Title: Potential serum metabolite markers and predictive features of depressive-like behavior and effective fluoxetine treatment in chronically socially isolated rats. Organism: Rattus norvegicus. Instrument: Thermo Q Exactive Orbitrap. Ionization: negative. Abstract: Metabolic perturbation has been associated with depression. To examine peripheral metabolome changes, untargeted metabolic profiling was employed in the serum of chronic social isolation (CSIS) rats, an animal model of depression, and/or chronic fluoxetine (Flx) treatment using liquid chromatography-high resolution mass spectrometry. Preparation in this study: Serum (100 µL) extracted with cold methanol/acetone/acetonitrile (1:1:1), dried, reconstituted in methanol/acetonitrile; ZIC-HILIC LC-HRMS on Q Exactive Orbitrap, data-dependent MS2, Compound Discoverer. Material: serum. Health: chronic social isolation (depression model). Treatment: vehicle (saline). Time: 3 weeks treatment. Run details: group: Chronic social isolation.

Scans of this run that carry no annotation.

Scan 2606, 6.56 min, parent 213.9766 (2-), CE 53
m/z 63.0239, Intensität 13 / 65.0032, Intensität 16 / 66.2758, Intensität 11 / 79.9577, Intensität 100 / 91.9724, Intensität 21 / 91.9779, Intensität 25 / 107.0157, Intensität 15 / 117.0358, Intensität 56 / 134.0206, Intensität 25 / 140.5557, Intensität 13 / 168.0692, Intensität 13 / 173.9982, Intensität 92 / 179.7068, Intensität 13 / 268.0375, Intensität 53

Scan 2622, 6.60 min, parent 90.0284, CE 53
m/z 51.1773, Intensität 3 / 53.3035, Intensität 3 / 58.3391, Intensität 3 / 61.9660, Intensität 3 / 90.0285, Intensität 100

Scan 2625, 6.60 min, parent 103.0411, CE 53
m/z 57.0344, Intensität 58 / 57.9903, Intensität 17 / 59.0137, Intensität 100 / 103.0414, Intensität 75

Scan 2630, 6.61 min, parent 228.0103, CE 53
m/z 79.9576, Intensität 100 / 80.1080, Intensität 6 / 82.0690, Intensität 7 / 84.8854, Intensität 6 / 149.9494, Intensität 6 / 149.9950, Intensität 6 / 165.1633, Intensität 6

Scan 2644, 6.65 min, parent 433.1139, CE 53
m/z 59.0136, Intensität 42 / 71.0139, Intensität 31 / 71.0281, Intensität 24 / 79.8947, Intensität 23 / 80.0220, Intensität 24 / 83.9489, Intensität 21 / 108.0230, Intensität 31 / 152.9166, Intensität 26 / 257.0814, Intensität 61 / 272.8967, Intensität 26 / 299.1531, Intensität 28 / 433.1154, Intensität 100

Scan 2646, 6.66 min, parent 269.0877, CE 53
m/z 53.3626, Intensität 79 / 86.7295, Intensität 94 / 95.4895, Intensität 100 / 101.1777, Intensität 91 / 105.3335, Intensität 92 / 176.6445, Intensität 92

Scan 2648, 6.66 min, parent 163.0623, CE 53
m/z 56.9148, Intensität 5 / 66.0097, Intensität 30 / 79.9578, Intensität 100 / 80.9655, Intensität 31 / 106.0298, Intensität 52 / 142.0114, Intensität 8 / 149.0362, Intensität 9

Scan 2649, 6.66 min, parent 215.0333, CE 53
m/z 79.9577, Intensität 100 / 117.0360, Intensität 60 / 124.0592, Intensität 36 / 146.8945, Intensität 39 / 150.1189, Intensität 39

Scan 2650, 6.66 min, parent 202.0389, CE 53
m/z 53.0729, Intensität 61 / 72.5230, Intensität 67 / 91.9737, Intensität 100 / 179.7231, Intensität 85

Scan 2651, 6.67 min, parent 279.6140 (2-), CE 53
m/z 79.9576, Intensität 63 / 80.9656, Intensität 8 / 90.5843, Intensität 9 / 96.9610, Intensität 100 / 105.8510, Intensität 7 / 113.6909, Intensität 7 / 120.2957, Intensität 7 / 141.5282, Intensität 8 / 168.0081, Intensität 8 / 214.2470, Intensität 9 / 226.9211, Intensität 8 / 279.6141, Intensität 34 / 402.7355, Intensität 8 / 462.2685, Intensität 26

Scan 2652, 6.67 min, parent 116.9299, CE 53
m/z 71.0503, Intensität 12 / 73.0296, Intensität 26 / 79.0882, Intensität 8 / 99.9268, Intensität 100 / 116.9301, Intensität 81

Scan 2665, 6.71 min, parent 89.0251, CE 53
m/z 71.0139, Intensität 3 / 87.0094, Intensität 2 / 89.0251, Intensität 100

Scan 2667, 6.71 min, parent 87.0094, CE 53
m/z 54.1809, Intensität 8 / 54.9103, Intensität 8 / 68.6800, Intensität 9 / 71.0083, Intensität 11 / 81.7065, Intensität 11 / 87.0094, Intensität 100

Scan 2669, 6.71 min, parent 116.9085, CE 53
m/z 51.3154, Intensität 11 / 52.5259, Intensität 9 / 52.8677, Intensität 9 / 56.5250, Intensität 10 / 67.6821, Intensität 10 / 73.0297, Intensität 13 / 99.9269, Intensität 100 / 107.7902, Intensität 13

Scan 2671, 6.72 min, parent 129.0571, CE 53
m/z 54.0026, Intensität 65 / 73.9434, Intensität 70 / 79.1129, Intensität 64 / 84.9436, Intensität 100 / 85.9598, Intensität 57

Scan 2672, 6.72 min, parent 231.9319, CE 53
m/z 51.7893, Intensität 72 / 87.6324, Intensität 80 / 89.6682, Intensität 89 / 104.0555, Intensität 88 / 150.0583, Intensität 91 / 160.4862, Intensität 81 / 175.1971, Intensität 82 / 227.5634, Intensität 100

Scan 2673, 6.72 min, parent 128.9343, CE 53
m/z 60.3794, Intensität 49 / 67.3903, Intensität 52 / 72.9672, Intensität 65 / 84.9434, Intensität 100 / 88.1845, Intensität 57

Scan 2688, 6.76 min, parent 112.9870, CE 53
m/z 53.0297, Intensität 9 / 55.9660, Intensität 9 / 68.9958, Intensität 100 / 69.0345, Intensität 17

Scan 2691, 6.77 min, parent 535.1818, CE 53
m/z 59.0139, Intensität 60 / 89.0293, Intensität 34 / 97.0427, Intensität 31 / 121.0213, Intensität 33 / 159.0462, Intensität 57 / 422.7766, Intensität 38 / 535.1801, Intensität 100

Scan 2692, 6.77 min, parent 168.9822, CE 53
m/z 89.0252, Intensität 16 / 90.9000, Intensität 8 / 96.9610, Intensität 100 / 168.9817, Intensität 12

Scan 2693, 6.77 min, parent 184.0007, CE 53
m/z 78.0808, Intensität 52 / 97.0052, Intensität 79 / 97.9893, Intensität 100 / 165.8198, Intensität 49

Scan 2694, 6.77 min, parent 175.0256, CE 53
m/z 93.4441, Intensität 100 / 96.0281, Intensität 78 / 148.2911, Intensität 92

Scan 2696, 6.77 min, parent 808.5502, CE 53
m/z 59.9524, Intensität 19 / 78.9593, Intensität 96 / 78.9635, Intensität 20 / 91.9744, Intensität 100 / 268.2903, Intensität 26 / 537.9098, Intensität 31 / 638.0920, Intensität 28 / 808.5508, Intensität 33

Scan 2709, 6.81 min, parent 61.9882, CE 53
m/z 61.9883, Intensität 100

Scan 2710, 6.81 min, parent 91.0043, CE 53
m/z 52.1554, Intensität 81 / 52.4423, Intensität 74 / 54.7039, Intensität 91 / 73.2548, Intensität 93 / 89.4583, Intensität 100

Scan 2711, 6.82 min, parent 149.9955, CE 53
m/z 53.3588, Intensität 59 / 71.0968, Intensität 52 / 95.7229, Intensität 60 / 106.0060, Intensität 94 / 134.5377, Intensität 50 / 149.9958, Intensität 100

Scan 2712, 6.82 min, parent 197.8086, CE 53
m/z 126.0078, Intensität 13 / 153.9156, Intensität 13 / 160.8434, Intensität 38 / 162.8406, Intensität 100 / 197.8077, Intensität 16

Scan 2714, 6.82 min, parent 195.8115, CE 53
m/z 79.1101, Intensität 17 / 97.0990, Intensität 18 / 127.0267, Intensität 17 / 135.0571, Intensität 19 / 160.8435, Intensität 100 / 195.8113, Intensität 62

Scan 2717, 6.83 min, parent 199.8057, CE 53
m/z 52.0231, Intensität 34 / 60.0471, Intensität 33 / 162.8403, Intensität 52 / 164.8368, Intensität 100

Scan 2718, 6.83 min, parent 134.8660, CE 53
m/z 51.9397, Intensität 12 / 89.0250, Intensität 22 / 134.8665, Intensität 100
